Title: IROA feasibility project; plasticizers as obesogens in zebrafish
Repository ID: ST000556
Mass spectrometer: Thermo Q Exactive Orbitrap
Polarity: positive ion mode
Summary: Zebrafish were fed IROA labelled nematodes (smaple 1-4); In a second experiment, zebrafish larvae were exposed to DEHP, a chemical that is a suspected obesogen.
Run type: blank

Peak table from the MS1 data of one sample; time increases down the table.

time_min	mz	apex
10.07	342.263	1.9e4
10.07	217.106	1.7e4
10.07	349.257	4.6e4
10.07	77.998	3.9e4
10.07	195.160	3.6e4
10.07	214.619	3.3e4
10.07	313.236	3.0e4
10.07	295.227	2.3e4
10.08	223.169	1.4e5
10.08	158.190	4.4e4
10.08	216.195	3.5e4
10.08	238.177	3.4e4
10.08	184.485	2.0e4
10.08	132.531	2.0e4
10.08	116.053	1.6e4
10.08	103.507	1.8e4
10.10	237.109	2.9e4
10.10	81.501	1.8e4
10.11	83.517	7.3e4
10.11	183.101	1.8e4
10.11	130.492	2.9e4
10.11	241.104	1.7e4
10.11	226.049	1.6e4
10.12	91.524	8.7e4
10.12	70.514	3.4e4
10.13	73.532	6.6e4
10.13	83.536	6.1e4
10.13	225.111	5.9e4
10.13	118.046	2.1e4
10.13	90.008	1.7e4
10.15	105.033	1.9e4
10.15	102.061	1.0e5
10.15	90.548	7.1e4
10.15	181.086	2.5e4
10.15	81.540	1.8e4
10.16	82.519	2.2e4
10.16	153.127	1.7e4
10.17	152.947	6.1e4
10.17	70.514	3.7e4
10.17	193.120	2.1e4
